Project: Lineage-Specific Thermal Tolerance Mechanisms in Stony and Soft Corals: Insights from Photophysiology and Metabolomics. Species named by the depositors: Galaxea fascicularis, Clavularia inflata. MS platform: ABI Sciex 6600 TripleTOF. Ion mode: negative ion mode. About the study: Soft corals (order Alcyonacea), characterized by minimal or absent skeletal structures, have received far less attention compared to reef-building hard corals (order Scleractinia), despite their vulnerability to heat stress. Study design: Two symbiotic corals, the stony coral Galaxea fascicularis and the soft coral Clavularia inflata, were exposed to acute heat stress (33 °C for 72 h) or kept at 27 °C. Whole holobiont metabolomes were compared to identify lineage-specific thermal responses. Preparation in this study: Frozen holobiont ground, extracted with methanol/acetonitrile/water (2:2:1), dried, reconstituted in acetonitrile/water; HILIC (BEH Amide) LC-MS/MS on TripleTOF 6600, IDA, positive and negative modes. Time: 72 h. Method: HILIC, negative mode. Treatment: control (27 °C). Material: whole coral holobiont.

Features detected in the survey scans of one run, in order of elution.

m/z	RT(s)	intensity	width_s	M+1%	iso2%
498.148	23	3.7e4	3	-	-
1020.554	23	3.4e4	3	-	-
496.136	23	3.4e4	3	-	-
386.097	23	3.3e4	3	34	-
284.075	23	3.2e4	3	-	-
370.111	23	3.1e4	3	-	-
262.053	23	3.1e4	3	-	-
586.174	23	3.1e4	3	-	-
462.147	23	3.1e4	5	48	-
549.175	23	2.9e4	2	-	-
528.168	23	2.9e4	3	-	-
502.148	23	2.9e4	3	-	-
405.129	23	2.9e4	3	-	-
409.124	23	2.8e4	4	-	-
464.164	23	2.7e4	2	-	-
366.117	23	2.7e4	3	-	-
207.068	23	2.6e4	2	-	-
444.138	23	2.5e4	3	-	-
534.170	23	2.5e4	3	-	-
490.144	23	2.5e4	4	-	-
581.186	23	2.5e4	3	-	-
281.114	23	2.5e4	3	-	-
215.353	23	2.4e4	3	-	-
379.114	23	2.3e4	3	-	-
571.168	23	2.3e4	3	-	-
205.025	23	2.2e4	3	-	-
113.965	23	2.2e4	3	-	-
615.191	23	2.2e4	2	-	-
460.134	23	2.1e4	3	-	-
539.149	23	2.1e4	3	-	-
238.034	23	2.0e4	2	-	-
437.144	23	2.0e4	2	-	-
373.101	23	2.0e4	5	-	-
206.045	23	2.0e4	6	-	-
627.194	23	2.0e4	3	-	-
555.171	23	1.9e4	3	-	-
766.253	23	1.9e4	3	-	-
474.151	23	1.9e4	5	-	-
470.153	23	1.8e4	4	-	-
471.152	23	1.8e4	3	-	-
691.244	23	1.8e4	3	-	-
558.174	23	1.7e4	3	-	-
506.171	23	1.7e4	3	-	-
248.055	23	1.6e4	3	-	-
345.074	23	1.5e4	4	-	-
430.123	23	1.5e4	3	-	-
626.201	23	1.4e4	3	-	-
331.093	23	1.3e4	3	-	-
389.872	23	1.3e4	3	-	-
426.126	23	1.1e4	3	-	-
478.143	23	9.9e3	6	-	-
456.139	24	3.8e4	5	38	-
292.170	24	2.5e4	3	-	-
447.140	24	2.0e4	3	-	-
707.508	24	1.9e4	3	-	-
419.889	24	1.8e4	3	-	-
374.139	24	1.1e4	4	-	-
112.004	25	2.7e4	4	-	-
472.136	25	2.7e4	5	-	-
545.174	25	2.6e4	5	-	-
649.480	25	1.9e4	4	-	-
165.091	25	1.7e4	3	-	-
491.317	25	3.1e4	3	29	-
477.302	25	2.9e4	3	-	-
479.281	25	2.9e4	3	-	-
465.301	25	2.3e4	4	-	-
325.127	25	2.1e4	3	-	-
639.410	25	1.7e4	3	-	-
327.108	25	1.4e4	3	-	-
346.138	25	1.4e4	4	-	-
204.065	25	1.3e4	3	-	-
264.310	25	1.3e4	3	-	-
585.345	25	1.2e4	3	-	-
348.117	25	8.6e3	3	-	-
271.072	25	7.3e3	3	-	-
173.044	26	4.5e4	4	-	-
641.419	26	4.2e4	4	38	23
627.403	26	4.2e4	3	41	-
637.392	26	3.8e4	3	-	-
492.159	26	3.6e4	6	23	-
214.071	26	3.5e4	5	-	-
284.153	26	3.2e4	4	-	-
651.406	26	3.0e4	3	-	-
375.117	26	3.0e4	5	-	-
613.388	26	2.9e4	3	38	-
665.420	26	2.7e4	4	38	-
569.313	26	2.5e4	3	-	-
446.117	26	2.5e4	5	-	-
561.171	26	2.1e4	3	-	-
589.241	26	1.8e4	3	-	-
553.283	26	1.8e4	3	-	-
655.431	26	1.6e4	3	-	-
552.181	26	1.6e4	6	-	-
223.099	26	1.6e4	4	-	-
723.505	26	1.5e4	3	-	-
566.196	26	1.5e4	4	-	-
337.202	26	1.4e4	3	-	-
307.092	26	1.4e4	8	-	-
256.108	26	1.4e4	3	-	-
229.097	26	1.3e4	3	-	-
220.060	26	1.2e4	6	-	-
603.404	26	1.0e4	3	-	-
307.156	26	7.7e3	3	-	-
440.802	26	4.5e4	4	-	-
560.872	26	3.7e4	5	-	-
318.736	26	2.5e4	4	-	-
254.065	26	2.2e4	3	-	-
198.075	26	2.1e4	4	-	-
369.154	26	1.4e4	4	-	-
605.203	26	1.3e4	4	-	-
306.061	26	1.3e4	8	-	-
476.309	26	1.3e4	4	-	-
424.112	26	1.2e4	4	-	-
366.123	26	1.2e4	4	-	-
660.279	26	8.9e3	3	-	-
729.233	27	2.6e4	3	-	-
769.263	27	1.9e4	4	-	-
668.452	27	1.8e4	3	55	-
403.119	27	1.7e4	8	-	-
562.868	27	1.6e4	5	-	-
215.836	27	1.5e4	4	-	-
756.333	27	1.5e4	3	-	-
509.326	27	1.4e4	6	-	-
131.061	27	1.2e4	4	-	-
320.086	27	1.1e4	4	-	-
175.050	27	9.9e3	4	-	-
591.190	27	8.7e3	3	-	-
217.835	27	8.0e3	3	-	-
275.102	28	4.1e4	4	-	-
113.043	28	3.9e4	13	-	-
139.039	28	3.6e4	5	-	-
162.055	28	3.3e4	5	-	-
647.183	28	3.2e4	3	-	-
413.133	28	3.1e4	6	-	-
105.045	28	2.0e4	3	-	-
417.204	28	1.9e4	3	-	-
131.024	28	1.8e4	3	-	-
320.043	28	1.7e4	3	-	-
165.530	28	1.6e4	4	-	-
434.027	28	1.5e4	3	-	-
304.115	28	1.5e4	3	-	-
187.051	28	1.4e4	6	-	-
336.113	28	1.3e4	3	-	-
380.712	28	1.2e4	3	-	-
98.024	28	1.2e4	3	-	-
241.082	28	1.2e4	4	-	-
396.086	28	8.2e3	3	-	-
114.935	28	7.5e3	4	-	-
330.108	28	7.0e3	3	-	-
574.181	28	4.1e4	3	-	-
557.421	28	4.0e4	4	-	-
288.087	28	3.5e4	4	-	-
529.389	28	2.8e4	3	-	-
423.010	28	2.7e4	5	-	-
525.359	28	2.5e4	3	-	-
427.131	28	1.9e4	5	-	-
272.060	28	1.4e4	4	-	-
205.061	28	1.3e4	5	-	-
843.262	28	1.2e4	3	-	-
485.633	28	1.1e4	3	-	-
149.035	28	9.2e3	3	-	-
92.014	28	8.9e3	3	-	-
181.014	29	2.9e4	3	-	-
431.073	29	2.2e4	3	-	-
317.043	29	2.1e4	4	-	-
355.112	29	2.0e4	5	-	-
656.487	29	1.8e4	3	-	-
851.239	29	1.4e4	3	-	-
318.064	29	1.2e4	4	-	-
588.145	29	1.2e4	3	-	-
92.998	29	1.0e4	4	-	-
813.286	30	4.4e4	5	-	-
726.190	30	3.4e4	3	-	-
61.988	30	3.2e4	4	-	-
954.593	30	3.1e4	3	-	-
217.096	30	2.3e4	3	-	-
602.162	30	1.1e4	4	-	-
308.944	30	4.4e4	3	-	-
558.180	30	4.2e4	5	-	-
498.148	30	4.2e4	5	-	-
322.136	30	3.9e4	3	-	-
383.072	30	3.9e4	4	-	-
547.128	30	3.1e4	3	-	-
196.060	30	2.4e4	3	-	-
108.009	30	2.2e4	4	-	-
203.045	30	1.5e4	3	-	-
159.970	31	3.5e4	5	-	-
251.067	31	3.3e4	2	-	-
159.057	31	2.8e4	3	-	-
575.125	31	2.7e4	3	-	-
373.102	31	2.5e4	5	-	-
204.069	31	2.3e4	6	-	-
684.189	32	3.0e4	4	-	-
631.440	32	1.9e4	4	-	-
797.268	32	4.4e4	3	-	-
505.186	32	4.1e4	4	-	-
810.267	33	3.9e4	5	-	-
766.230	34	4.4e4	3	-	-
162.955	34	4.4e4	3	-	-
493.108	34	4.1e4	3	-	-
